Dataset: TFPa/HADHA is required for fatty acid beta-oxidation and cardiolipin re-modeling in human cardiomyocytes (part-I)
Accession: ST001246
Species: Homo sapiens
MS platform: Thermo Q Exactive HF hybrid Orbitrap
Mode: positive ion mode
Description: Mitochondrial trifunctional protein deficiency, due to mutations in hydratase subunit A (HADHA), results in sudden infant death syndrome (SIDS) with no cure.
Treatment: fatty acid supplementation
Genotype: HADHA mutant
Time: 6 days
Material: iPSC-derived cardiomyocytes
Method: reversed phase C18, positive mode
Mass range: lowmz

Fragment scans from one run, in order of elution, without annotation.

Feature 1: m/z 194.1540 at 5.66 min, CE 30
194.1538   1000 | 135.0439   38 | 98.0598   15

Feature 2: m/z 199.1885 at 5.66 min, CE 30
199.1887   1000 | 80.9479   29 | 74.0963   21 | 82.9448   13 | 100.0757   8 | 83.0855   8

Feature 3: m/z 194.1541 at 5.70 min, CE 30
194.1539   1000 | 135.0439   39 | 98.0600   12

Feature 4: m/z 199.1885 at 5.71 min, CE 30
199.1886   1000 | 80.9479   19 | 74.0964   19 | 82.9452   16 | 100.0754   12

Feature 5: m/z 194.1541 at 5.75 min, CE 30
194.1539   1000 | 135.0439   37 | 98.0603   15

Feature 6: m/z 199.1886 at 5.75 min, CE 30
199.1886   1000 | 80.9478   26 | 74.0965   21 | 82.9449   15 | 100.0755   7

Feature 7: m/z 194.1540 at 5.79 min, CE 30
194.1539   1000 | 135.0440   36 | 98.0600   13

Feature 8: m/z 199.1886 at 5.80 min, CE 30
199.1886   1000 | 80.9479   22 | 74.0963   21 | 82.9449   11

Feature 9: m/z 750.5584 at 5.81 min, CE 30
88.1121   1000

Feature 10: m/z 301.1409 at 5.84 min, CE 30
301.1411   1000 | 217.8082   9

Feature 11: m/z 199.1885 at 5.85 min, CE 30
199.1886   1000 | 80.9478   25 | 74.0965   16 | 82.9448   14 | 100.0757   9

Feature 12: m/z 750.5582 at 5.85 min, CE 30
88.1120   1000

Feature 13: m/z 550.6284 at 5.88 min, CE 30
550.6281   1000 | 298.3471   27

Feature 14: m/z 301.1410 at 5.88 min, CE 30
301.1411   1000 | 217.8134   7

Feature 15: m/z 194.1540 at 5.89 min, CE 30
194.1538   1000 | 135.0440   34 | 98.0598   17

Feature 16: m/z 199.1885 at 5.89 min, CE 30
199.1886   1000 | 80.9478   23 | 74.0964   22 | 82.9449   8 | 100.0757   8

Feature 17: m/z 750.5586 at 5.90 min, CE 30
88.1121   1000

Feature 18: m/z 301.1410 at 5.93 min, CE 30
301.1412   1000 | 217.8085   9

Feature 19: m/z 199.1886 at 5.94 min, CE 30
199.1887   1000 | 80.9479   21 | 74.0964   18 | 82.9447   11 | 100.0759   7

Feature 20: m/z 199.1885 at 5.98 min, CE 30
199.1886   1000 | 80.9479   25 | 74.0964   19 | 82.9450   14

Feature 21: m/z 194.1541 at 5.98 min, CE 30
194.1538   1000 | 135.0440   41 | 98.0599   16 | 84.0442   8

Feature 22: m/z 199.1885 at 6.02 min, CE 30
199.1887   1000 | 80.9479   21 | 74.0964   16 | 82.9447   12 | 100.0758   7

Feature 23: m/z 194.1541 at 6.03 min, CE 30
194.1539   1000 | 135.0440   36 | 98.0601   13

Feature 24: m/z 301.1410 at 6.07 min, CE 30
301.1412   1000 | 217.9198   7

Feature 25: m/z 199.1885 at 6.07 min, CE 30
199.1886   1000 | 80.9478   26 | 74.0965   16 | 82.9450   12 | 100.0757   10 | 83.0856   7

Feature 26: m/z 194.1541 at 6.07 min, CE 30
194.1539   1000 | 135.0440   37 | 98.0600   15 | 84.0444   8

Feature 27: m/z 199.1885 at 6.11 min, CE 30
199.1886   1000 | 80.9479   29 | 74.0964   20 | 82.9450   14

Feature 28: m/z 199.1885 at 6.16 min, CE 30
199.1886   1000 | 80.9479   27 | 82.9447   17 | 74.0965   15 | 100.0756   8

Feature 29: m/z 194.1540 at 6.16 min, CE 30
194.1538   1000 | 135.0439   39 | 98.0598   15

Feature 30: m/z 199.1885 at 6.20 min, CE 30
199.1886   1000 | 74.0964   23 | 80.9479   22 | 82.9447   10 | 100.0756   7

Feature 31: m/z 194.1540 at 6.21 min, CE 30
194.1539   1000 | 135.0440   41 | 98.0600   16 | 104.0702   7

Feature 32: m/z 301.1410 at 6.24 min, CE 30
301.1411   1000 | 214.1953   29

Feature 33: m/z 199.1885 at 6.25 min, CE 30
199.1886   1000 | 80.9478   26 | 74.0965   18 | 82.9450   15 | 100.0754   9

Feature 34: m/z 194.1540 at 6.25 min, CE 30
194.1538   1000 | 135.0439   40 | 98.0600   15

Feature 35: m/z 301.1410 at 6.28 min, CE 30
301.1411   1000 | 214.1951   26

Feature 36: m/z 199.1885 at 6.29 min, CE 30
199.1886   1000 | 80.9478   28 | 74.0963   20 | 82.9452   15 | 100.0756   8

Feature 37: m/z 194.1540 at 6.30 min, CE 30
194.1538   1000 | 135.0441   39 | 98.0601   14

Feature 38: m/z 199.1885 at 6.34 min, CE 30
199.1887   1000 | 80.9479   30 | 74.0965   19 | 82.9450   15 | 100.0755   8

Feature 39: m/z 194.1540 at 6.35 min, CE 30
194.1538   1000 | 135.0440   41 | 98.0601   14

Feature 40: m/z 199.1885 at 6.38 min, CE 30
199.1886   1000 | 80.9479   33 | 74.0965   18 | 82.9447   13 | 100.0757   8

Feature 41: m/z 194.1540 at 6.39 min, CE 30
194.1538   1000 | 135.0441   38 | 98.0602   15

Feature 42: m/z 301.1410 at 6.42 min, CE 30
301.1412   1000 | 214.1934   27

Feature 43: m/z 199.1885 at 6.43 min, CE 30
199.1886   1000 | 80.9479   32 | 74.0963   20 | 82.9448   14 | 100.0757   10

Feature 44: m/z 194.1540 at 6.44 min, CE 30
194.1539   1000 | 135.0440   39 | 98.0600   16 | 104.0704   7

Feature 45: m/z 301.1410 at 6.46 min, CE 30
301.1410   1000 | 214.2000   27

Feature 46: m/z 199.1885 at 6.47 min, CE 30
199.1886   1000 | 80.9478   30 | 74.0964   20 | 82.9448   13 | 100.0755   8

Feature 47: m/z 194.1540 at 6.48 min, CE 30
194.1538   1000 | 135.0438   39 | 98.0600   14

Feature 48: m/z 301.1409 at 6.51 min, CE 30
301.1410   1000

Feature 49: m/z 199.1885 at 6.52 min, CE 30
199.1886   1000 | 80.9478   26 | 74.0964   20 | 82.9449   16 | 100.0756   8

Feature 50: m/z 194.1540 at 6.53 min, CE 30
194.1539   1000 | 135.0440   40 | 98.0601   16

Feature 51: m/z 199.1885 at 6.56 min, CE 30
199.1886   1000 | 80.9478   27 | 74.0964   18 | 82.9448   12 | 100.0755   9

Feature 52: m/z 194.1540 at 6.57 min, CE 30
194.1538   1000 | 135.0441   44 | 98.0601   11 | 84.0443   6

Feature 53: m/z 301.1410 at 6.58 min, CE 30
301.1411   1000 | 216.7929   8

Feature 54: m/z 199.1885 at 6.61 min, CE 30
199.1886   1000 | 80.9479   31 | 74.0964   19 | 82.9450   16 | 100.0758   10

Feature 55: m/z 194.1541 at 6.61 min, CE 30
194.1538   1000 | 135.0439   43 | 98.0601   16 | 104.0706   7

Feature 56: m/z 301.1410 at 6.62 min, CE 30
301.1411   1000 | 220.0618   6

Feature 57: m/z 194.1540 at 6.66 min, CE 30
194.1538   1000 | 135.0440   35 | 98.0600   16 | 84.0445   7

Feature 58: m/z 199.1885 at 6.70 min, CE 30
199.1886   1000 | 80.9478   33 | 82.9447   20 | 74.0964   18 | 100.0759   9

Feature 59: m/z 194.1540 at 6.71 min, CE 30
194.1538   1000 | 135.0440   39 | 98.0597   10 | 84.0443   8

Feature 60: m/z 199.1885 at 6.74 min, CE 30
199.1886   1000 | 80.9479   29 | 74.0965   20 | 82.9447   16 | 100.0756   10
